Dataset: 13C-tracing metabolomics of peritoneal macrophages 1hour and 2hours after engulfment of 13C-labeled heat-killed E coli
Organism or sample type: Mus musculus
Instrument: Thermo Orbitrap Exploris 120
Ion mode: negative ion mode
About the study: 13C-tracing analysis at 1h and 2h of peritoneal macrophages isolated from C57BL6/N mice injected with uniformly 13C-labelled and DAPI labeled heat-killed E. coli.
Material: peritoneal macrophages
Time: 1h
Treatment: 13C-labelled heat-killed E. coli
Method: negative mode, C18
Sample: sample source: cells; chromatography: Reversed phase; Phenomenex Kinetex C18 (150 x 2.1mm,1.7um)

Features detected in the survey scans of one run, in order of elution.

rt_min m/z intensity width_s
2.35 395.239 2.2e5 10
2.35 710.471 2.1e5 2
2.35 611.329 1.8e5 3
2.35 786.507 1.6e5 1
2.35 187.098 1.4e5 2
2.35 185.028 5.1e5 21
2.35 98.283 4.9e5 2
2.35 687.479 4.0e5 5
2.35 767.487 1.9e5 2
2.35 305.216 1.7e5 3
2.36 698.471 5.3e5 8
2.36 737.996 2.7e5 7
2.36 110.976 2.5e5 5
2.36 734.535 2.2e5 1
2.36 659.379 1.9e5 3
2.36 775.545 1.4e5 5
2.36 267.144 1.3e5 2
2.36 867.539 5.8e5 1
2.36 603.486 3.0e5 1
2.36 808.507 2.7e5 2
2.36 248.582 2.1e5 7
2.36 739.534 2.1e5 6
2.36 80.002 1.6e5 2
2.36 112.999 1.5e5 5
2.36 523.341 1.2e5 5
2.36 680.471 1.1e5 3
2.37 126.965 7.1e5 108
2.37 88.503 6.4e5 1
2.37 893.555 5.5e5 2
2.37 719.487 4.6e5 2
2.37 699.979 3.1e5 2
2.37 91.317 2.2e5 5
2.37 171.103 1.6e5 2
2.37 160.038 1.4e5 2
2.37 85.294 1.2e5 5
2.37 91.394 3.6e5 2
2.37 313.165 2.0e5 4
2.37 762.508 1.9e5 7
2.37 72.993 1.9e5 12
2.37 752.559 1.4e5 4
2.37 561.438 1.4e5 2
2.38 369.269 6.6e5 5
2.38 213.186 5.5e5 2
2.38 593.874 3.9e5 4
2.38 82.834 3.7e5 2
2.38 381.241 2.8e5 12
2.38 543.482 2.4e5 2
2.38 692.973 2.3e5 9
2.38 814.560 2.2e5 9
2.38 352.201 2.0e5 2
2.38 478.294 2.0e5 2
2.38 458.261 1.9e5 10
2.38 706.483 1.7e5 2
2.38 461.349 1.6e5 3
2.38 653.359 1.5e5 2
2.38 389.254 1.2e5 3
2.38 344.170 4.9e5 12
2.38 326.188 4.8e5 11
2.38 751.523 4.2e5 2
2.38 399.252 2.6e5 13
2.38 95.504 2.5e5 2
2.38 82.946 1.5e5 1
2.39 505.375 7.3e5 2
2.39 602.483 6.2e5 3
2.39 335.236 3.7e5 1
2.39 737.494 3.1e5 4
2.39 673.562 2.9e5 1
2.39 365.285 2.2e5 3
2.39 397.254 6.6e5 11
2.39 365.249 5.3e5 6
2.39 312.172 4.1e5 12
2.39 236.096 3.3e5 9
2.39 736.486 2.4e5 11
2.39 89.024 2.2e5 6
2.39 735.479 2.2e5 3
2.39 455.278 2.1e5 10
2.39 160.911 2.1e5 3
2.39 492.193 2.1e5 17
2.39 307.205 2.0e5 4
2.39 647.466 1.9e5 7
2.39 612.386 1.8e5 6
2.39 419.169 1.8e5 4
2.39 417.209 1.7e5 5
2.39 749.590 1.5e5 3
2.39 586.532 1.4e5 6
2.39 127.341 1.2e5 4
2.39 607.444 1.1e5 1
2.39 841.575 1.1e5 4
2.40 459.255 2.7e5 9
2.40 402.144 2.1e5 3
2.40 586.362 2.0e5 2
2.40 505.206 1.8e5 1
2.40 595.372 1.7e5 4
2.40 365.250 5.4e5 8
2.40 297.244 4.1e5 4
2.40 809.535 2.0e5 2
2.40 256.236 1.6e5 7
2.40 404.292 1.5e5 5
2.40 817.580 1.4e5 2
2.41 365.279 5.0e5 5
2.41 97.328 4.2e5 1
2.41 699.477 4.2e5 2
2.41 85.948 3.1e5 1
2.41 871.443 2.8e5 2
2.41 146.997 2.7e5 4
2.41 345.174 2.3e5 11
2.41 178.067 2.1e5 2
2.41 351.231 1.5e5 6
2.41 75.009 1.3e5 3
2.41 158.871 1.1e5 2
2.41 723.479 4.9e5 4
2.41 793.503 4.0e5 2
2.41 201.957 3.0e5 19
2.41 91.317 2.7e5 4
2.41 447.244 1.9e5 10
2.41 338.237 1.6e5 6
2.41 380.248 1.6e5 2
2.41 276.058 1.4e5 5
2.41 713.996 1.4e5 4
2.41 97.579 1.1e5 4
2.41 763.532 1.1e5 2
2.41 337.143 5.1e5 1
2.41 91.394 4.2e5 1
2.41 96.618 2.8e5 1
2.41 180.034 2.0e5 15
2.41 710.471 2.0e5 4
2.41 688.482 2.0e5 3
2.41 897.550 1.9e5 2
2.41 129.056 1.5e5 2
2.42 895.571 5.3e5 2
2.42 291.200 4.3e5 9
2.42 611.329 1.9e5 9
2.42 704.569 1.8e5 9
2.42 756.529 1.8e5 4
2.42 545.238 1.8e5 4
2.42 135.042 1.4e5 4
2.42 409.262 1.9e5 2
2.42 305.216 1.3e5 2
2.43 137.941 2.4e5 22
2.43 92.928 1.3e5 8
2.43 365.278 6.0e5 5
2.43 447.236 3.6e5 4
2.43 369.301 3.1e5 3
2.43 485.038 2.5e5 1
2.43 447.064 2.4e5 1
2.43 389.341 1.2e5 4
2.43 367.161 1.2e5 3
2.44 369.268 5.1e5 4
2.44 483.041 5.0e5 2
2.44 803.554 4.2e5 2
2.44 88.615 2.8e5 2
2.44 266.151 2.2e5 18
2.44 372.294 1.1e5 2
2.44 343.268 1.1e5 2
2.44 88.727 1.0e5 1
2.44 154.869 9.6e4 2
2.44 679.965 9.6e4 3
2.44 80.002 8.6e4 3
2.44 442.266 7.3e5 35
2.44 94.981 4.4e5 24
2.44 225.186 3.6e5 3
2.44 623.216 1.5e5 4
2.44 786.507 1.3e5 2
2.44 160.038 1.3e5 3
2.44 794.569 1.2e5 2
2.45 555.481 1.9e5 2
2.45 299.202 1.9e5 2
2.45 822.560 1.2e5 3
2.46 759.519 5.8e5 2
2.46 437.246 5.7e5 2
2.46 793.536 1.6e5 1
2.46 665.316 1.4e5 4
2.46 561.438 1.3e5 2
2.46 602.357 1.1e5 2
2.46 745.558 1.1e5 1
2.46 713.426 1.0e5 2
2.46 80.917 6.2e5 83
2.46 93.021 2.7e5 3
2.46 227.202 1.9e5 3
2.46 398.258 1.8e5 11
2.46 763.532 1.4e5 2
2.46 134.865 1.4e5 4
2.46 847.646 1.2e5 1
2.46 572.482 1.2e5 2
2.46 147.959 1.1e5 2
2.46 493.188 2.6e5 14
2.46 543.481 2.5e5 1
2.46 752.558 2.0e5 3
2.46 699.497 1.3e5 3
2.46 677.449 1.2e5 5
2.46 581.402 1.1e5 2
2.47 491.191 5.9e5 10
2.47 97.328 3.9e5 4
2.47 791.576 3.2e5 2
2.47 845.554 2.6e5 5
2.47 539.326 1.9e5 7
2.47 750.592 1.5e5 8
2.47 127.341 1.3e5 4
2.47 419.133 1.3e5 2
2.47 413.231 1.2e5 2
2.47 443.268 1.2e5 4
2.47 518.264 1.2e5 2
2.47 367.246 3.7e5 7
2.47 757.525 1.9e5 2
2.47 603.352 1.6e5 4
2.47 779.577 1.2e5 2
2.48 248.080 6.8e5 21
2.48 829.570 6.8e5 2
2.48 327.180 1.4e5 6
2.48 773.633 1.3e5 2
2.48 706.484 1.2e5 2
2.48 660.381 1.1e5 3
2.48 91.506 7.6e5 1
2.48 301.217 5.6e5 2
2.48 785.534 4.4e5 2
2.48 91.618 3.2e5 1
2.48 402.143 2.0e5 7
2.48 313.165 1.8e5 2
2.49 693.472 3.9e5 2
2.49 91.317 2.8e5 4
2.49 685.463 2.7e5 4
2.49 135.971 2.7e5 8
2.49 221.386 1.4e5 2
2.49 392.284 1.2e5 1
2.49 98.618 7.7e5 2
2.49 369.268 5.6e5 4
2.49 537.383 5.6e5 30
2.49 221.390 4.5e5 2
2.49 221.640 2.3e5 2
2.49 98.729 1.4e5 1
2.49 629.369 1.4e5 2
2.49 539.390 1.2e5 2
2.50 199.007 1.5e5 10
2.50 101.024 1.1e5 3
2.50 277.184 6.2e5 22
2.50 381.187 3.1e5 2
2.50 723.498 2.7e5 3
2.50 309.174 2.1e5 14
2.50 213.186 4.5e5 2
2.50 497.093 4.2e5 2
2.50 293.179 3.8e5 4
2.50 551.130 3.6e5 2
2.50 809.519 3.5e5 1
2.50 251.096 3.4e5 11
2.50 736.988 3.0e5 2
2.50 505.375 2.0e5 3
2.50 701.513 1.5e5 2
2.50 700.989 1.5e5 2
2.51 499.090 2.3e5 2
2.51 713.492 2.2e5 6
2.51 411.170 1.7e5 2
2.51 91.816 1.4e5 9
2.51 738.501 1.4e5 4
2.51 331.284 1.0e5 11
2.51 339.231 3.4e5 4
2.51 363.231 2.3e5 2
2.51 537.394 2.0e5 8
2.51 92.838 1.6e5 1
2.51 821.646 1.2e5 2
2.51 523.217 1.2e5 2
2.51 737.517 1.1e5 2
2.52 563.248 6.2e5 29
2.52 864.559 3.9e5 4
2.52 445.247 3.3e5 2
2.52 339.291 3.1e5 1
2.52 793.580 2.2e5 14
2.52 185.075 1.6e5 8
2.52 660.381 1.4e5 4
2.52 509.262 1.3e5 2
2.52 518.263 1.3e5 2
2.52 343.164 1.2e5 2
2.52 389.296 5.7e5 2
2.52 366.217 1.9e5 2
2.52 816.576 1.8e5 3
2.52 469.293 1.8e5 7
2.52 187.098 1.6e5 2
2.52 338.237 1.6e5 5
2.52 591.334 1.5e5 7
2.52 273.075 1.0e5 2
2.53 439.262 3.6e5 2
2.53 753.539 3.0e5 2
2.53 127.341 1.2e5 1
2.53 699.497 1.2e5 2
2.53 509.330 9.5e4 2
2.53 462.299 4.3e5 4
2.53 83.058 2.1e5 2
2.53 255.088 1.7e5 3
2.53 687.579 1.5e5 3
2.53 365.228 1.0e5 2
2.53 713.426 9.6e4 2
2.53 597.368 9.4e4 2
2.54 518.281 1.7e5 6
2.54 112.999 1.3e5 3
2.54 649.303 1.0e5 1
2.54 365.250 6.8e5 8
2.54 367.246 3.6e5 5
2.54 97.328 2.8e5 2
2.54 277.217 2.2e5 2
2.54 680.476 1.7e5 8
2.54 618.485 1.6e5 4
2.54 127.341 1.5e5 2
2.54 899.566 1.3e5 3
2.54 284.268 1.2e5 11
2.54 82.834 1.2e5 3
2.54 607.513 1.1e5 2
2.54 161.022 1.1e5 5
2.54 511.350 9.6e4 2
2.55 873.459 2.2e5 2
2.55 86.172 2.1e5 1
2.55 409.262 1.4e5 4
2.55 202.076 1.2e5 6
2.55 91.567 7.4e4 2
2.55 444.262 3.1e5 21
2.55 121.030 1.6e5 2
2.55 413.291 5.0e5 1
2.55 95.728 2.7e5 4
2.55 95.840 1.3e5 4
2.55 479.118 1.1e5 2
2.55 700.485 8.5e4 3
2.56 171.103 3.1e5 1
2.56 83.025 1.4e5 5
2.56 801.625 1.4e5 1
2.56 382.264 1.3e5 5
2.56 451.292 1.2e5 5
2.56 735.479 1.1e5 1
2.56 411.288 8.2e4 4
2.56 823.645 7.7e4 3
2.56 248.582 2.9e5 4
2.56 134.897 2.8e5 6
2.56 735.502 2.0e5 5
2.56 692.471 1.7e5 2
2.56 569.497 1.0e5 2
2.56 575.248 9.3e4 3
2.57 447.244 2.0e5 5
2.57 239.202 2.0e5 2
2.57 132.868 1.7e5 11
2.57 725.995 1.6e5 7
2.57 147.959 1.2e5 7
2.57 516.284 2.7e5 30
2.57 443.268 1.4e5 11
2.57 157.123 1.3e5 2
2.58 97.328 2.8e5 2
2.58 805.570 1.9e5 2
2.58 101.024 1.8e5 9
2.58 700.989 1.4e5 2
2.58 752.560 1.4e5 4
2.58 126.905 1.3e5 5
2.58 179.910 1.1e5 6
2.58 160.038 1.8e5 18
2.58 572.482 1.4e5 2
2.58 144.041 1.3e5 2
2.58 98.025 1.2e5 3
2.58 523.217 1.1e5 4
2.58 372.294 1.0e5 2
2.59 367.246 3.8e5 2
2.59 467.232 1.7e5 9
2.59 127.341 1.4e5 3
2.59 504.211 1.1e5 9
2.59 88.839 1.1e5 1
2.59 363.249 9.7e4 4
2.59 337.234 6.3e5 25
2.59 137.892 5.1e5 12
2.59 155.866 4.2e5 6
2.59 849.566 2.2e5 2
2.59 365.239 1.6e5 5
2.59 393.312 1.4e5 6
2.59 593.873 1.2e5 2
2.59 705.981 1.2e5 2
2.59 724.521 1.1e5 2
2.59 160.868 9.6e4 3
2.59 129.056 9.5e4 5
2.59 515.361 9.4e4 3
2.59 764.524 7.7e4 3
2.59 97.579 7.6e4 4
2.60 389.330 4.8e5 5
2.60 241.217 2.0e5 2
2.60 451.292 1.1e5 3
2.60 517.261 3.5e5 26
2.60 97.328 2.6e5 2
2.60 488.271 2.4e5 9
2.60 439.262 1.7e5 2
2.60 792.554 1.6e5 23
2.60 713.996 1.2e5 2
2.60 91.816 1.2e5 4
2.60 797.553 1.1e5 5
2.60 65.482 1.0e5 9
2.60 275.072 8.3e4 2
2.60 256.236 8.3e4 3
2.60 365.280 6.5e5 11
2.60 517.278 4.3e5 34
2.60 509.384 3.6e5 16
2.60 565.245 3.2e5 20
2.60 714.508 1.2e5 2
2.60 98.619 1.2e5 1
2.60 173.082 9.8e4 3
2.61 447.236 4.3e5 9
2.61 367.256 3.7e5 2
2.61 509.342 2.8e5 4
2.61 754.552 1.6e5 2
2.61 422.151 1.3e5 3
